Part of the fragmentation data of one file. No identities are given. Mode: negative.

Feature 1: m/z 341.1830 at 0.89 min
319.2313: 882; 279.1767: 999; 278.1813: 601; 277.1807: 118; 267.2620: 88; 253.2462: 59; 216.0788: 59; 211.0841: 59; 200.0099: 59; 199.0032: 288; 197.0210: 59; 184.0209: 88; 183.0116: 280; 146.0789: 59; 95.9735: 147; 83.9903: 88; 79.9550: 346; 61.9833: 88; 59.0109: 156; 59.0088: 118

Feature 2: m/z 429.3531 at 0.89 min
59.0120: 999

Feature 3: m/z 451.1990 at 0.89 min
451.1956: 487; 419.1729: 999; 388.2819: 47; 289.1796: 360; 287.1624: 199; 163.0327: 346; 162.0239: 930

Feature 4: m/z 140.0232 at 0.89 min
140.0209: 999; 113.0126: 998; 89.0132: 416; 86.0013: 144; 64.0164: 80; 59.0118: 65

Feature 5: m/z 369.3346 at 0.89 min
367.3174: 745; 351.3293: 56; 349.3021: 56; 342.1024: 93; 339.3288: 56; 337.3108: 127; 333.3210: 75; 307.2114: 75; 306.2187: 56; 255.1968: 296; 237.1859: 145; 227.2025: 75; 225.1832: 992; 212.0514: 56; 209.1906: 75; 197.1865: 432; 171.1375: 301; 164.0183: 309; 163.0208: 75; 162.0192: 56; 141.1227: 999; 141.0094: 449; 139.1099: 56; 71.9894: 565; 65.9962: 347; 59.0098: 75

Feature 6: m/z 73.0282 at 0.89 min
58.3649: 874; 55.0165: 999

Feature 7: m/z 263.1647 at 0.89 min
263.1676: 342; 80.9617: 63; 79.9537: 999

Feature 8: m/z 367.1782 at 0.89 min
367.1802: 189; 305.2105: 198; 162.0228: 999; 59.0120: 138

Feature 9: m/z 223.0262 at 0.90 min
206.9947: 213; 195.1331: 54; 166.0569: 54; 151.0362: 90; 149.0067: 740; 145.0261: 54; 74.9864: 999; 61.9855: 263; 59.9653: 90; 59.0120: 72

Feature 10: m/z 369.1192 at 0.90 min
367.3147: 88; 342.1178: 88; 337.3157: 53; 255.1938: 71; 237.1851: 71; 227.2038: 71; 225.1886: 407; 212.0484: 136; 197.1894: 88; 172.0590: 71; 171.1419: 88; 164.0208: 196; 163.0322: 53; 162.0269: 71; 145.0451: 53; 141.1281: 470; 141.0098: 972; 123.9729: 53; 71.9916: 999; 71.0141: 88; 65.9983: 588; 61.9875: 119; 59.0139: 206

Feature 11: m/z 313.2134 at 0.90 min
313.2164: 334; 305.2108: 159; 297.1830: 77; 189.0876: 41; 188.0819: 89; 161.0582: 68; 91.0197: 999; 74.9889: 392

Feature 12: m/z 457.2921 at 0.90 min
457.2867: 54; 439.2861: 56; 383.2529: 186; 357.2777: 107; 313.2099: 999; 287.2290: 69; 161.0593: 82; 143.0689: 128; 125.0587: 251; 87.0428: 69; 59.0107: 147

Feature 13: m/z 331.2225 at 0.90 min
319.2315: 999; 313.2585: 54; 273.0642: 109; 112.9791: 54; 80.9671: 109; 79.9565: 857; 79.9540: 272

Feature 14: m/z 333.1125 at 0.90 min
333.1101: 172; 292.0742: 999; 291.0656: 224; 261.1112: 468; 163.0294: 268; 57.9743: 154

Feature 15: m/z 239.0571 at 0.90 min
223.0287: 999; 206.9951: 85; 149.0122: 123; 91.0226: 135; 74.9928: 243; 59.9689: 53

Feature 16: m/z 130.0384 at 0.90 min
130.0402: 324; 103.0283: 104; 89.0093: 999; 88.0035: 303; 62.0007: 92; 40.0163: 74

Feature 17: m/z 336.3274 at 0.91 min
305.2108: 999; 79.9538: 161; 59.0110: 61; 41.9964: 442

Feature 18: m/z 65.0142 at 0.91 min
65.0138: 999; 64.0053: 447

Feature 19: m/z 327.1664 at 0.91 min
319.2266: 688; 309.1476: 122; 200.0181: 73; 199.0054: 98; 184.0135: 122; 183.0118: 999; 87.0065: 73; 79.9526: 98; 61.9855: 98; 59.0110: 122

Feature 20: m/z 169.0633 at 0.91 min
169.0620: 999; 143.0471: 10; 141.0656: 163; 115.0518: 55; 93.0355: 84; 73.0274: 148; 65.0375: 14; 41.0012: 10

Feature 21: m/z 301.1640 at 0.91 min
301.1628: 497; 291.2031: 128; 285.1323: 600; 217.0701: 999; 143.0511: 67; 79.9538: 45; 68.9929: 50

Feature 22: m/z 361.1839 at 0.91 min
301.1700: 999; 285.1369: 110; 277.1878: 110; 217.0721: 174; 59.0133: 568

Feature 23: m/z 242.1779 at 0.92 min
226.0200: 285; 225.1434: 482; 224.1593: 108; 181.1565: 576; 59.0110: 999; 41.9982: 190

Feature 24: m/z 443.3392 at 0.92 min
380.1427: 287; 323.1608: 999; 311.1951: 287; 253.0426: 287; 112.9831: 671; 112.9802: 328; 96.9531: 328

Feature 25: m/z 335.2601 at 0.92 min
307.2610: 57; 277.1858: 76; 265.0514: 999

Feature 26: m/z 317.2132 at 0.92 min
317.2118: 130; 255.2397: 97; 199.1718: 130; 146.9640: 162; 112.9836: 162; 68.9943: 65; 61.9902: 999; 59.0133: 162

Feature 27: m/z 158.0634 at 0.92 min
130.0615: 999; 129.0554: 220; 128.0453: 533; 125.9299: 40; 59.0109: 75

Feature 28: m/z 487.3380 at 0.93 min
59.0118: 999

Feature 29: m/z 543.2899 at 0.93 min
59.0120: 999

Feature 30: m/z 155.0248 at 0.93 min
76.9728: 52; 59.0166: 999
